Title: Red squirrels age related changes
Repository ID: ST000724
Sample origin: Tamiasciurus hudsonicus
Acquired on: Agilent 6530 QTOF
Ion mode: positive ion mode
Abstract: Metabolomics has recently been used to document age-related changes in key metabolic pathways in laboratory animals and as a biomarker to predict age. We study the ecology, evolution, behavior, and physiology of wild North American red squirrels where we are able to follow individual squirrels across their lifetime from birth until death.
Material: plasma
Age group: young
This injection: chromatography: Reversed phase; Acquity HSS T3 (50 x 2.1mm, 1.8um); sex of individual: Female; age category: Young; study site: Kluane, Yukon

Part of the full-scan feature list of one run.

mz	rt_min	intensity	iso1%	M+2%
143.960	0.51	1.3e4	-	-
184.986	0.51	1.2e4	-	-
141.002	0.51	7.4e3	-	-
145.954	0.51	5.4e3	-	-
99.973	0.51	5.1e3	-	-
186.981	0.51	4.9e3	-	-
128.019	0.51	4.2e3	-	-
114.987	0.51	3.7e3	-	-
223.989	0.51	3.9e3	-	-
133.097	0.52	1.6e4	-	-
130.086	0.52	1.1e4	-	-
116.071	0.52	8.4e3	-	-
203.223	0.52	4.1e3	-	-
204.958	0.53	7.0e3	-	-
64.016	0.53	5.7e3	-	-
272.944	0.54	9.5e3	-	-
169.095	0.54	7.7e3	-	-
408.919	0.54	7.4e3	-	-
544.895	0.54	4.7e3	-	-
340.931	0.54	4.4e3	-	-
476.907	0.54	4.3e3	-	-
612.880	0.54	4.3e3	-	-
177.061	0.54	4.3e3	-	-
748.858	0.54	3.9e3	-	-
155.079	0.54	3.7e3	-	-
327.052	0.55	1.0e4	-	-
531.013	0.55	4.8e3	-	-
313.035	0.55	3.8e3	-	-
680.869	0.55	3.7e3	-	-
884.830	0.55	3.6e3	-	-
463.026	0.55	3.5e3	-	-
816.845	0.55	3.3e3	-	-
259.063	0.55	3.1e3	-	-
599.002	0.55	3.0e3	-	-
997.808	0.55	2.9e3	-	-
929.820	0.55	2.8e3	-	-
952.821	0.55	2.7e3	34	-
802.962	0.55	2.6e3	-	-
395.038	0.55	2.5e3	-	-
736.856	0.56	1.6e4	-	-
804.844	0.56	1.4e4	-	-
940.820	0.56	1.3e4	-	-
446.888	0.56	1.2e4	-	-
378.901	0.56	1.1e4	-	-
174.938	0.56	6.5e3	-	-
744.846	0.56	6.5e3	-	-
514.876	0.56	6.4e3	-	-
812.832	0.56	6.2e3	-	-
582.863	0.56	6.1e3	-	-
839.336	0.56	5.5e3	-	-
106.951	0.56	5.2e3	-	-
771.350	0.56	5.2e3	-	-
907.323	0.56	5.1e3	130	-
710.851	0.56	5.0e3	-	-
310.912	0.56	4.3e3	-	-
737.359	0.56	4.0e3	-	-
244.925	0.56	3.3e3	-	-
556.860	0.57	1.5e4	-	-
284.911	0.57	6.3e3	-	-
400.827	0.58	1.0e4	-	-
402.825	0.58	9.2e3	-	-
274.882	0.58	6.9e3	-	-
470.811	0.58	6.1e3	-	-
200.041	0.58	5.6e3	-	-
344.866	0.58	5.6e3	-	-
468.815	0.58	5.6e3	-	-
596.756	0.58	5.5e3	-	-
234.895	0.58	5.1e3	-	-
654.713	0.58	4.9e3	-	-
148.936	0.58	4.9e3	-	-
528.771	0.58	4.9e3	-	-
276.879	0.58	4.5e3	-	-
183.111	0.58	3.9e3	-	-
404.822	0.58	3.5e3	-	-
392.796	0.59	7.9e3	-	-
332.840	0.59	5.4e3	-	-
460.784	0.59	5.1e3	-	-
334.837	0.59	4.7e3	-	-
518.742	0.59	4.6e3	-	-
458.785	0.59	4.4e3	-	-
189.160	0.59	3.2e3	-	-
266.850	0.60	9.1e3	-	-
390.799	0.60	6.5e3	-	-
322.811	0.60	5.0e3	-	-
452.752	0.60	4.0e3	-	-
448.757	0.60	3.9e3	-	-
576.700	0.60	3.9e3	-	-
210.888	0.60	3.4e3	-	-
624.631	0.60	2.5e3	-	-
382.767	0.61	6.3e3	-	-
440.725	0.61	5.9e3	-	-
380.771	0.61	4.8e3	-	-
442.724	0.61	4.6e3	-	-
500.681	0.61	3.4e3	-	-
438.728	0.61	3.1e3	-	-
782.442	0.61	5.4e3	-	-
784.439	0.61	4.7e3	-	-
498.826	0.62	4.3e3	-	-
846.585	0.62	3.3e3	-	-
904.543	0.62	3.2e3	-	-
844.591	0.62	3.2e3	-	-
786.626	0.62	2.5e3	-	-
223.071	0.64	1.6e4	-	-
220.045	0.64	7.8e3	-	-
241.081	0.64	7.5e3	-	-
380.905	0.64	4.9e3	-	-
141.051	0.64	3.5e3	-	-
316.091	0.64	3.3e3	-	-
325.094	0.64	2.8e3	-	-
136.028	0.65	1.6e4	-	-
114.046	0.65	6.2e3	-	-
183.064	0.65	6.0e3	-	-
127.020	0.65	4.4e3	-	-
85.011	0.65	4.0e3	-	-
69.017	0.65	2.8e3	-	-
145.028	0.66	6.3e3	-	-
172.038	0.66	2.8e3	-	-
320.209	0.66	1.1e4	-	-
178.984	0.66	8.1e3	-	-
164.071	0.66	4.7e3	-	-
527.153	0.68	4.7e3	-	-
594.186	0.68	2.5e3	-	-
460.199	0.69	5.6e3	-	-
131.088	0.70	5.7e3	-	-
279.187	0.70	4.7e3	-	-
191.034	0.71	6.1e3	-	-
222.003	0.71	2.5e3	-	-
249.153	0.71	9.9e3	-	-
76.037	0.71	2.6e3	-	-
256.819	0.71	2.5e3	-	-
132.985	0.72	1.2e4	-	-
61.039	0.72	1.1e4	-	-
190.990	0.72	8.0e3	-	-
235.164	0.72	7.4e3	-	-
178.119	0.72	3.2e3	-	-
119.015	0.73	8.9e3	-	-
219.028	0.73	5.4e3	-	-
95.010	0.73	3.3e3	-	-
258.978	0.75	2.9e3	-	-
163.114	0.76	4.2e3	-	-
236.998	0.76	9.3e3	-	-
156.068	0.78	3.1e3	-	-
157.013	0.80	3.6e3	-	-
178.995	0.81	3.6e3	-	-
125.986	0.81	3.9e3	-	-
308.104	0.86	9.4e3	-	-
143.565	0.86	4.2e3	-	-
219.021	0.86	3.6e3	-	-
146.045	0.86	2.5e3	-	-
143.118	0.87	3.4e3	-	-
194.024	0.88	3.3e3	-	-
254.122	0.89	1.3e4	13	-
55.055	0.89	1.3e4	-	-
219.096	0.89	7.2e3	14	-
162.053	0.89	6.2e3	-	-
155.041	0.89	5.2e3	-	-
115.050	0.90	2.7e3	-	-
166.083	0.91	3.1e3	-	-
217.068	0.91	3.6e3	-	-
171.062	0.91	2.6e3	-	-
84.045	0.92	1.4e4	-	-
259.093	0.92	2.9e3	-	-
190.993	0.92	2.5e3	-	-
74.024	0.93	6.7e3	-	-
189.122	0.93	4.7e3	-	-
267.060	0.94	6.1e3	-	-
245.079	0.95	3.8e3	-	-
155.036	0.95	2.8e3	-	-
84.081	0.96	1.4e4	6	-
204.063	0.96	1.6e4	-	-
184.086	0.96	6.0e3	-	-
266.122	0.96	2.9e3	-	-
110.013	0.97	5.2e3	-	-
119.044	0.97	3.0e3	-	-
233.983	0.98	1.0e4	-	-
166.061	0.98	7.7e3	-	-
123.046	0.98	6.0e3	-	-
226.052	0.98	4.4e3	-	-
132.081	0.98	3.3e3	-	-
158.117	0.98	3.1e3	-	-
205.032	0.99	1.3e4	-	-
172.041	0.99	1.3e4	-	-
91.040	0.99	8.2e3	-	-
160.098	0.99	7.9e3	-	-
56.050	0.99	5.8e3	-	-
124.041	0.99	5.4e3	-	-
262.130	0.99	4.8e3	-	-
63.045	0.99	4.6e3	-	-
102.056	0.99	3.9e3	-	-
247.139	0.99	2.9e3	-	-
286.099	1.00	9.4e3	15	-
175.002	1.01	1.6e4	-	-
95.011	1.01	6.5e3	-	-
219.019	1.01	4.0e3	-	-
119.019	1.01	7.0e3	-	-
170.033	1.01	3.1e3	-	-
185.986	1.02	3.4e3	-	-
65.006	1.02	3.0e3	-	-
161.013	1.02	2.6e3	-	-
233.010	1.03	5.8e3	-	-
